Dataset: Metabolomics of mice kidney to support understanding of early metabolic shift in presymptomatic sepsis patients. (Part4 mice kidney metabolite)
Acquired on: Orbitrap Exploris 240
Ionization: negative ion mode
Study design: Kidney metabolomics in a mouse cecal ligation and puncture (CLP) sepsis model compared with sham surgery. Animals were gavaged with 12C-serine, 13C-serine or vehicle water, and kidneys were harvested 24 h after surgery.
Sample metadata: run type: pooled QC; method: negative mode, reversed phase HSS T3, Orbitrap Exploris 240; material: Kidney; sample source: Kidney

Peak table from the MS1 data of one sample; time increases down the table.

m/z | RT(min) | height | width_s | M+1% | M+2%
370.033 | 6.70 | 1.6e5 | 3 | - | -
409.091 | 6.70 | 1.5e5 | 3 | - | -
487.108 | 6.70 | 1.5e5 | 3 | - | -
333.068 | 6.70 | 1.4e5 | 3 | - | -
113.989 | 6.70 | 1.4e5 | 56 | - | -
709.911 | 6.70 | 1.3e5 | 3 | 123 | -
225.008 | 6.70 | 1.3e5 | 9 | - | -
458.262 | 6.70 | 1.2e5 | 3 | - | -
414.167 | 6.70 | 1.0e5 | 3 | - | -
419.121 | 6.70 | 9.6e4 | 3 | - | -
283.084 | 6.70 | 9.4e4 | 3 | - | -
563.233 | 6.70 | 9.4e4 | 3 | - | -
436.111 | 6.70 | 9.1e4 | 3 | - | -
572.256 | 6.70 | 8.6e4 | 3 | - | -
112.990 | 6.70 | 7.5e4 | 10 | - | -
287.179 | 6.70 | 7.0e4 | 3 | - | -
456.081 | 6.70 | 7.0e4 | 3 | - | -
348.193 | 6.70 | 6.1e4 | 5 | - | -
444.196 | 6.71 | 4.4e5 | 3 | - | -
503.179 | 6.71 | 2.4e5 | 3 | - | -
559.260 | 6.71 | 2.0e5 | 3 | - | -
425.163 | 6.71 | 1.7e5 | 3 | - | -
481.244 | 6.71 | 1.6e5 | 3 | - | -
440.035 | 6.71 | 1.5e5 | 3 | - | -
334.123 | 6.71 | 1.3e5 | 3 | - | -
791.906 | 6.71 | 1.2e5 | 3 | 95 | -
202.108 | 6.71 | 1.1e5 | 3 | - | -
445.267 | 6.71 | 1.0e5 | 3 | - | -
409.106 | 6.71 | 9.6e4 | 3 | - | -
627.296 | 6.71 | 8.5e4 | 3 | - | -
521.335 | 6.72 | 1.6e5 | 2 | - | -
428.251 | 6.72 | 1.5e5 | 3 | - | -
517.325 | 6.72 | 1.0e5 | 2 | - | -
747.332 | 6.72 | 8.3e4 | 3 | - | -
830.442 | 6.72 | 8.2e4 | 3 | - | -
542.243 | 6.72 | 7.1e4 | 3 | - | -
404.192 | 6.73 | 3.5e5 | 3 | - | -
405.251 | 6.73 | 3.2e5 | 3 | - | -
676.295 | 6.73 | 2.2e5 | 3 | - | -
392.183 | 6.73 | 1.2e5 | 5 | - | -
529.212 | 6.73 | 9.5e4 | 5 | - | -
589.795 | 6.73 | 9.4e4 | 3 | - | -
373.209 | 6.73 | 9.3e4 | 3 | - | -
451.220 | 6.73 | 6.8e4 | 3 | - | -
341.935 | 6.73 | 6.5e4 | 6 | - | -
131.071 | 6.73 | 6.5e4 | 5 | - | -
431.194 | 6.73 | 6.1e4 | 3 | - | -
350.172 | 6.74 | 2.7e5 | 3 | 15 | -
371.230 | 6.74 | 2.6e5 | 3 | 13 | -
604.298 | 6.74 | 2.3e5 | 3 | 36 | -
518.335 | 6.74 | 1.9e5 | 3 | - | -
526.281 | 6.74 | 1.6e5 | 3 | - | -
797.415 | 6.74 | 1.5e5 | 3 | 43 | -
553.300 | 6.74 | 1.3e5 | 3 | - | -
536.309 | 6.74 | 1.2e5 | 3 | - | -
384.156 | 6.74 | 9.1e4 | 2 | - | -
549.284 | 6.74 | 6.6e4 | 5 | - | -
259.130 | 6.75 | 3.8e5 | 3 | - | -
492.197 | 6.75 | 3.5e5 | 3 | 22 | -
414.180 | 6.75 | 2.9e5 | 3 | 27 | 35
334.177 | 6.75 | 2.7e5 | 3 | - | -
401.241 | 6.75 | 1.5e5 | 3 | - | -
424.209 | 6.75 | 1.5e5 | 3 | - | -
486.257 | 6.75 | 1.2e5 | 3 | - | -
441.199 | 6.75 | 1.0e5 | 2 | - | -
378.203 | 6.75 | 1.0e5 | 3 | - | -
207.012 | 6.75 | 1.0e5 | 3 | - | -
452.238 | 6.75 | 8.6e4 | 3 | - | -
803.479 | 6.75 | 8.0e4 | 3 | - | -
570.274 | 6.75 | 8.0e4 | 7 | - | -
158.082 | 6.75 | 6.2e4 | 7 | - | -
665.314 | 6.75 | 5.7e4 | 3 | 60 | -
412.049 | 6.76 | 3.9e5 | 3 | 19 | -
215.092 | 6.76 | 2.5e5 | 3 | - | -
521.299 | 6.76 | 1.7e5 | 4 | - | -
656.366 | 6.76 | 1.4e5 | 3 | - | -
598.300 | 6.76 | 1.3e5 | 3 | - | -
357.128 | 6.76 | 1.3e5 | 3 | - | -
320.162 | 6.76 | 9.9e4 | 3 | - | -
403.200 | 6.76 | 7.9e4 | 4 | - | -
406.084 | 6.76 | 6.9e4 | 4 | - | -
374.222 | 6.76 | 6.8e4 | 3 | - | -
687.350 | 6.76 | 6.4e4 | 3 | - | -
628.245 | 6.77 | 3.6e5 | 3 | 29 | -
550.228 | 6.77 | 3.0e5 | 3 | 27 | -
391.149 | 6.77 | 2.9e5 | 3 | - | -
415.220 | 6.77 | 2.6e5 | 3 | - | -
560.258 | 6.77 | 1.7e5 | 3 | - | -
345.143 | 6.77 | 1.6e5 | 3 | - | -
377.081 | 6.77 | 1.6e5 | 3 | - | -
159.066 | 6.77 | 1.5e5 | 5 | - | -
577.248 | 6.77 | 1.5e5 | 3 | - | -
447.148 | 6.77 | 1.4e5 | 3 | - | -
357.149 | 6.77 | 1.4e5 | 3 | - | -
372.214 | 6.77 | 1.2e5 | 3 | - | -
413.131 | 6.77 | 1.2e5 | 3 | - | -
379.161 | 6.77 | 1.1e5 | 3 | - | -
612.339 | 6.77 | 1.0e5 | 3 | - | -
168.989 | 6.77 | 8.1e4 | 4 | - | -
474.186 | 6.77 | 7.9e4 | 3 | - | -
418.084 | 6.77 | 6.9e4 | 3 | - | -
367.052 | 6.77 | 6.3e4 | 3 | - | -
479.215 | 6.77 | 5.6e4 | 3 | - | -
549.217 | 6.79 | 2.4e5 | 3 | - | -
677.425 | 6.79 | 2.1e5 | 3 | 42 | -
533.223 | 6.79 | 1.8e5 | 3 | 30 | -
471.202 | 6.79 | 1.8e5 | 3 | - | -
485.187 | 6.79 | 1.3e5 | 2 | - | -
455.206 | 6.79 | 1.1e5 | 3 | - | -
846.379 | 6.79 | 1.0e5 | 3 | 148 | -
407.170 | 6.79 | 9.7e4 | 2 | - | -
115.076 | 6.79 | 9.5e4 | 3 | - | -
522.216 | 6.79 | 8.1e4 | 3 | - | -
465.236 | 6.79 | 7.4e4 | 2 | - | -
685.426 | 6.79 | 7.0e4 | 3 | - | -
314.172 | 6.80 | 4.1e5 | 3 | - | -
762.396 | 6.80 | 3.2e5 | 3 | 82 | -
428.165 | 6.80 | 1.9e5 | 3 | - | -
528.316 | 6.80 | 1.7e5 | 3 | 25 | -
344.219 | 6.80 | 1.7e5 | 3 | - | -
496.314 | 6.80 | 1.4e5 | 3 | - | -
321.095 | 6.80 | 9.7e4 | 3 | - | -
835.469 | 6.80 | 9.6e4 | 3 | - | -
457.267 | 6.80 | 8.5e4 | 3 | - | -
498.221 | 6.80 | 8.1e4 | 3 | - | -
692.374 | 6.80 | 8.0e4 | 4 | 60 | -
780.888 | 6.80 | 7.9e4 | 3 | - | -
725.378 | 6.80 | 7.8e4 | 3 | - | -
458.212 | 6.80 | 7.6e4 | 3 | - | -
458.244 | 6.81 | 1.9e5 | 3 | - | -
483.240 | 6.81 | 1.9e5 | 3 | - | -
540.772 | 6.81 | 1.1e5 | 3 | - | -
506.212 | 6.81 | 8.9e4 | 3 | - | -
146.961 | 6.81 | 8.1e4 | 143 | - | -
428.149 | 6.81 | 7.9e4 | 3 | - | -
427.141 | 6.81 | 6.0e4 | 3 | - | -
535.203 | 6.81 | 5.8e4 | 3 | - | -
391.220 | 6.82 | 3.5e5 | 3 | - | -
645.399 | 6.82 | 2.9e5 | 3 | - | -
392.219 | 6.82 | 2.4e5 | 3 | - | -
461.089 | 6.82 | 1.9e5 | 3 | - | -
491.288 | 6.82 | 1.9e5 | 3 | - | -
499.289 | 6.82 | 1.8e5 | 3 | - | -
748.861 | 6.82 | 1.5e5 | 3 | 65 | -
516.267 | 6.82 | 1.4e5 | 3 | 29 | -
798.913 | 6.82 | 1.4e5 | 3 | - | -
465.185 | 6.82 | 1.3e5 | 3 | - | -
378.167 | 6.82 | 1.2e5 | 3 | - | -
942.509 | 6.82 | 1.2e5 | 3 | 48 | -
670.342 | 6.82 | 1.2e5 | 3 | 31 | -
430.160 | 6.82 | 1.1e5 | 3 | - | -
396.211 | 6.82 | 8.8e4 | 3 | - | -
407.206 | 6.82 | 6.3e4 | 7 | - | -
464.200 | 6.82 | 6.3e4 | 3 | - | -
171.103 | 6.83 | 1.7e5 | 3 | - | -
544.262 | 6.83 | 1.2e5 | 3 | - | -
503.251 | 6.83 | 1.2e5 | 3 | - | -
557.294 | 6.83 | 9.7e4 | 4 | - | -
837.458 | 6.83 | 7.4e4 | 3 | - | -
570.326 | 6.84 | 2.8e5 | 3 | - | -
545.226 | 6.84 | 2.8e5 | 3 | 22 | -
684.319 | 6.84 | 2.5e5 | 3 | - | -
606.304 | 6.84 | 2.4e5 | 3 | - | -
592.372 | 6.84 | 2.4e5 | 2 | - | -
428.201 | 6.84 | 1.7e5 | 3 | - | -
467.210 | 6.84 | 1.4e5 | 3 | - | -
709.396 | 6.84 | 1.3e5 | 3 | - | -
439.235 | 6.84 | 1.0e5 | 3 | - | -
431.233 | 6.84 | 9.7e4 | 3 | - | -
494.230 | 6.84 | 9.5e4 | 3 | - | -
594.330 | 6.84 | 9.4e4 | 3 | - | -
543.316 | 6.84 | 9.3e4 | 5 | - | -
579.292 | 6.84 | 8.4e4 | 4 | - | -
477.238 | 6.84 | 8.2e4 | 3 | - | -
236.979 | 6.84 | 7.7e4 | 4 | - | -
563.194 | 6.84 | 6.8e4 | 3 | - | -
546.167 | 6.84 | 5.8e4 | 3 | - | -
412.049 | 6.85 | 4.3e5 | 5 | 23 | 37
499.239 | 6.85 | 4.0e5 | 3 | 24 | -
300.193 | 6.85 | 3.7e5 | 3 | - | -
391.149 | 6.85 | 3.0e5 | 5 | 24 | -
421.223 | 6.85 | 2.8e5 | 3 | - | -
663.409 | 6.85 | 2.4e5 | 3 | - | -
345.143 | 6.85 | 2.0e5 | 5 | - | -
385.246 | 6.85 | 2.0e5 | 3 | - | -
377.081 | 6.85 | 1.9e5 | 4 | - | -
646.349 | 6.85 | 1.9e5 | 3 | - | -
204.070 | 6.85 | 1.8e5 | 3 | - | -
448.241 | 6.85 | 1.7e5 | 3 | - | -
472.267 | 6.85 | 1.6e5 | 3 | - | -
431.251 | 6.85 | 1.5e5 | 3 | - | -
578.356 | 6.85 | 1.5e5 | 3 | - | -
230.140 | 6.85 | 1.4e5 | 3 | - | -
406.084 | 6.85 | 1.3e5 | 3 | - | -
964.511 | 6.85 | 1.3e5 | 3 | 117 | -
464.231 | 6.85 | 1.3e5 | 5 | - | -
654.236 | 6.85 | 1.2e5 | 3 | - | -
402.020 | 6.85 | 1.2e5 | 4 | 32 | 53
644.207 | 6.85 | 1.1e5 | 3 | - | -
313.132 | 6.85 | 9.3e4 | 3 | - | -
423.219 | 6.85 | 9.1e4 | 3 | - | -
693.419 | 6.85 | 8.2e4 | 3 | - | -
379.081 | 6.85 | 7.8e4 | 7 | - | -
418.084 | 6.85 | 7.1e4 | 4 | - | -
420.083 | 6.85 | 7.1e4 | 6 | - | -
247.119 | 6.85 | 6.7e4 | 4 | - | -
387.225 | 6.85 | 6.5e4 | 3 | - | -
469.207 | 6.85 | 6.1e4 | 3 | - | -
445.068 | 6.85 | 6.0e4 | 4 | - | -
472.227 | 6.85 | 5.9e4 | 7 | - | -
415.256 | 6.86 | 2.5e5 | 3 | - | -
474.239 | 6.86 | 2.4e5 | 3 | - | -
542.245 | 6.86 | 1.5e5 | 3 | - | -
357.948 | 6.86 | 1.2e5 | 3 | - | -
451.233 | 6.86 | 1.0e5 | 5 | - | -
679.404 | 6.86 | 1.0e5 | 4 | - | -
311.943 | 6.86 | 9.3e4 | 3 | - | -
347.919 | 6.86 | 6.0e4 | 2 | - | -
624.269 | 6.86 | 5.8e4 | 4 | - | -
470.299 | 6.87 | 4.5e5 | 3 | 26 | -
516.304 | 6.87 | 4.2e5 | 3 | 21 | -
748.462 | 6.87 | 4.1e5 | 3 | 50 | -
529.281 | 6.87 | 3.0e5 | 3 | 29 | -
394.198 | 6.87 | 1.6e5 | 3 | - | -
340.224 | 6.87 | 1.5e5 | 3 | - | -
462.186 | 6.87 | 1.4e5 | 3 | - | -
591.793 | 6.87 | 1.4e5 | 3 | - | -
384.170 | 6.87 | 1.3e5 | 3 | - | -
131.071 | 6.87 | 1.1e5 | 5 | - | -
367.052 | 6.87 | 6.5e4 | 4 | - | -
752.362 | 6.87 | 6.1e4 | 3 | 139 | -
614.301 | 6.87 | 6.0e4 | 3 | - | -
474.258 | 6.87 | 5.6e4 | 3 | - | -
584.237 | 6.88 | 3.8e5 | 3 | 32 | -
443.251 | 6.88 | 3.6e5 | 3 | - | -
172.098 | 6.88 | 2.0e5 | 3 | - | -
755.869 | 6.88 | 1.2e5 | 3 | 70 | -
514.325 | 6.88 | 1.2e5 | 3 | - | -
703.868 | 6.88 | 1.1e5 | 3 | - | -
588.341 | 6.88 | 6.7e4 | 4 | - | -
525.254 | 6.88 | 6.6e4 | 3 | - | -
403.199 | 6.88 | 6.0e4 | 5 | - | -
575.354 | 6.88 | 5.7e4 | 3 | - | -
357.214 | 6.90 | 3.5e5 | 4 | 21 | -
371.230 | 6.90 | 2.6e5 | 6 | - | -
357.128 | 6.90 | 1.8e5 | 3 | - | -
521.298 | 6.90 | 1.2e5 | 4 | - | -
350.151 | 6.90 | 1.1e5 | 3 | - | -
501.197 | 6.90 | 9.5e4 | 3 | - | -
722.344 | 6.90 | 7.2e4 | 3 | - | -
387.204 | 6.90 | 7.0e4 | 3 | - | -
189.077 | 6.90 | 6.7e4 | 3 | - | -
411.261 | 6.90 | 5.6e4 | 3 | - | -
314.209 | 6.91 | 4.4e5 | 3 | 16 | -
330.203 | 6.91 | 3.7e5 | 3 | 18 | -
289.141 | 6.91 | 3.1e5 | 3 | - | -
401.240 | 6.91 | 2.1e5 | 7 | - | -
243.135 | 6.91 | 2.0e5 | 3 | - | -
214.108 | 6.91 | 1.9e5 | 4 | - | -
444.196 | 6.91 | 1.3e5 | 3 | - | -
198.114 | 6.91 | 9.2e4 | 3 | - | -
628.404 | 6.91 | 9.1e4 | 3 | - | -
943.986 | 6.91 | 7.2e4 | 3 | - | -
650.813 | 6.92 | 3.9e5 | 3 | 58 | -
454.267 | 6.92 | 3.4e5 | 3 | 21 | -
642.333 | 6.92 | 3.3e5 | 3 | 34 | -
564.317 | 6.92 | 2.9e5 | 3 | 34 | 35
528.341 | 6.92 | 2.4e5 | 3 | - | -
648.292 | 6.92 | 2.3e5 | 3 | - | -
516.286 | 6.92 | 2.2e5 | 3 | 37 | -
658.321 | 6.92 | 2.0e5 | 3 | - | -
726.308 | 6.92 | 1.9e5 | 2 | - | -
675.311 | 6.92 | 1.8e5 | 3 | - | -
591.336 | 6.92 | 1.8e5 | 3 | - | -
206.082 | 6.92 | 1.6e5 | 3 | - | -
174.056 | 6.92 | 1.5e5 | 3 | - | -
456.063 | 6.92 | 1.5e5 | 3 | - | -
574.346 | 6.92 | 1.4e5 | 3 | - | -
556.274 | 6.92 | 1.2e5 | 3 | - | -
600.290 | 6.93 | 3.6e5 | 3 | 66 | -
515.234 | 6.93 | 2.6e5 | 8 | 21 | -
626.352 | 6.93 | 2.3e5 | 3 | 25 | -
430.160 | 6.93 | 2.2e5 | 3 | - | -
372.214 | 6.93 | 1.8e5 | 5 | - | -
405.214 | 6.93 | 1.7e5 | 5 | 23 | -
740.345 | 6.93 | 1.4e5 | 3 | - | -
461.089 | 6.93 | 1.3e5 | 3 | - | -
437.217 | 6.93 | 1.3e5 | 9 | - | -
543.228 | 6.93 | 1.2e5 | 3 | - | -
689.348 | 6.93 | 1.1e5 | 3 | - | -
159.066 | 6.93 | 1.0e5 | 3 | - | -
650.290 | 6.93 | 7.1e4 | 3 | - | -
474.189 | 6.93 | 6.7e4 | 3 | - | -
445.210 | 6.93 | 6.2e4 | 3 | - | -
447.246 | 6.93 | 6.0e4 | 5 | - | -
348.193 | 6.94 | 2.9e5 | 4 | 23 | -
358.198 | 6.94 | 2.8e5 | 5 | 19 | 56
529.249 | 6.94 | 2.7e5 | 3 | 26 | -
344.219 | 6.94 | 2.3e5 | 6 | - | -
451.233 | 6.94 | 1.6e5 | 3 | - | -
415.256 | 6.94 | 1.5e5 | 3 | - | -
762.383 | 6.94 | 1.4e5 | 3 | 51 | -
744.361 | 6.94 | 1.1e5 | 3 | - | -
478.252 | 6.94 | 9.1e4 | 3 | - | -
475.240 | 6.94 | 8.1e4 | 5 | - | -
496.242 | 6.94 | 7.5e4 | 3 | - | -
458.212 | 6.94 | 7.1e4 | 9 | - | -
479.251 | 6.94 | 6.4e4 | 4 | - | -
433.246 | 6.95 | 4.4e5 | 3 | 28 | -
660.842 | 6.95 | 2.9e5 | 3 | 65 | -
547.239 | 6.95 | 2.1e5 | 3 | 26 | -
201.113 | 6.95 | 2.1e5 | 3 | - | -
274.166 | 6.95 | 1.4e5 | 3 | - | -
469.223 | 6.95 | 1.3e5 | 3 | - | -
384.175 | 6.95 | 1.3e5 | 3 | - | -
406.198 | 6.95 | 1.3e5 | 3 | - | -
683.845 | 6.95 | 1.2e5 | 3 | 78 | -
465.236 | 6.95 | 6.0e4 | 5 | - | -
827.882 | 6.96 | 2.1e5 | 3 | 98 | -
429.235 | 6.96 | 2.0e5 | 4 | - | -
653.801 | 6.96 | 1.2e5 | 3 | - | -
506.212 | 6.96 | 1.2e5 | 3 | 28 | -
438.224 | 6.96 | 9.0e4 | 4 | - | -
164.035 | 6.96 | 6.5e4 | 3 | - | -
316.187 | 6.96 | 6.0e4 | 3 | - | -
514.325 | 6.96 | 5.8e4 | 3 | - | -
563.234 | 6.97 | 3.7e5 | 3 | 29 | -
792.363 | 6.97 | 3.2e5 | 4 | 88 | -
378.203 | 6.97 | 2.7e5 | 3 | 23 | 15
485.218 | 6.97 | 2.6e5 | 3 | - | -
245.096 | 6.97 | 2.1e5 | 3 | - | -
616.310 | 6.97 | 2.0e5 | 3 | - | -
362.208 | 6.97 | 1.9e5 | 3 | - | -
481.230 | 6.97 | 1.8e5 | 4 | - | -
512.237 | 6.97 | 1.4e5 | 3 | - | -
391.199 | 6.97 | 1.3e5 | 4 | - | -
242.140 | 6.97 | 1.3e5 | 3 | - | -
433.192 | 6.97 | 1.3e5 | 3 | - | -
495.246 | 6.97 | 1.2e5 | 3 | - | -
349.150 | 6.97 | 1.1e5 | 4 | - | -
389.162 | 6.97 | 9.9e4 | 3 | - | -
492.196 | 6.97 | 8.7e4 | 5 | - | -
508.223 | 6.97 | 6.9e4 | 3 | - | -
487.214 | 6.97 | 6.7e4 | 3 | - | -
701.366 | 6.97 | 6.6e4 | 3 | - | -
487.306 | 6.97 | 6.1e4 | 3 | - | -
102.934 | 6.97 | 5.8e4 | 6 | - | -
435.225 | 6.98 | 3.5e5 | 3 | - | -
471.202 | 6.98 | 3.2e5 | 3 | - | -
758.384 | 6.98 | 3.1e5 | 3 | 42 | -
236.093 | 6.98 | 3.0e5 | 3 | - | -
364.188 | 6.98 | 2.7e5 | 3 | 19 | -
756.524 | 6.98 | 2.7e5 | 3 | - | -
867.458 | 6.98 | 2.2e5 | 3 | - | -
498.221 | 6.98 | 2.0e5 | 3 | - | -
473.198 | 6.98 | 1.1e5 | 3 | - | -
406.235 | 6.98 | 1.1e5 | 7 | 21 | -
280.952 | 6.98 | 1.0e5 | 3 | - | -
494.208 | 6.98 | 8.0e4 | 3 | - | -
577.267 | 6.98 | 7.8e4 | 3 | - | -
276.091 | 6.98 | 7.6e4 | 3 | - | -
478.181 | 6.98 | 7.5e4 | 3 | - | -
612.322 | 6.98 | 6.9e4 | 3 | - | -
586.382 | 6.99 | 4.1e5 | 3 | 30 | -
334.177 | 6.99 | 2.1e5 | 3 | - | -
752.335 | 6.99 | 1.7e5 | 3 | 66 | -
684.358 | 6.99 | 1.6e5 | 3 | 43 | -
498.330 | 6.99 | 1.3e5 | 3 | - | -
318.192 | 6.99 | 1.1e5 | 3 | - | -
303.135 | 6.99 | 9.5e4 | 3 | - | -
240.085 | 6.99 | 7.3e4 | 3 | - | -
399.261 | 6.99 | 6.7e4 | 6 | - | -
378.216 | 7.01 | 3.4e5 | 3 | 19 | 33
685.487 | 7.01 | 3.1e5 | 3 | - | -
350.151 | 7.01 | 2.4e5 | 3 | - | -
244.985 | 7.01 | 2.2e5 | 4 | - | -
515.345 | 7.01 | 2.2e5 | 3 | - | -
405.235 | 7.01 | 1.9e5 | 3 | - | -
127.076 | 7.01 | 1.3e5 | 3 | - | -
401.221 | 7.01 | 1.1e5 | 3 | - | -
74.025 | 7.01 | 9.0e4 | 3 | - | -
231.087 | 7.01 | 7.6e4 | 3 | - | -
103.040 | 7.01 | 7.4e4 | 5 | - | -
196.025 | 7.01 | 6.2e4 | 3 | - | -
442.165 | 7.01 | 6.1e4 | 3 | - | -
317.020 | 7.01 | 6.0e4 | 3 | - | -
410.227 | 7.01 | 5.9e4 | 3 | - | -
272.023 | 7.01 | 5.6e4 | 3 | - | -
644.345 | 7.02 | 1.9e5 | 3 | 34 | 14
529.250 | 7.02 | 1.3e5 | 3 | - | -
180.989 | 7.02 | 1.1e5 | 4 | - | -
415.256 | 7.02 | 8.0e4 | 3 | - | -
429.272 | 7.02 | 7.9e4 | 3 | - | -
770.367 | 7.02 | 7.1e4 | 3 | 68 | -
111.082 | 7.02 | 6.2e4 | 2 | - | -
503.179 | 7.03 | 3.5e5 | 3 | - | -
425.163 | 7.03 | 2.5e5 | 3 | - | -
204.067 | 7.03 | 1.9e5 | 3 | - | -
389.186 | 7.03 | 1.8e5 | 3 | - | -
443.288 | 7.03 | 1.6e5 | 3 | 23 | -
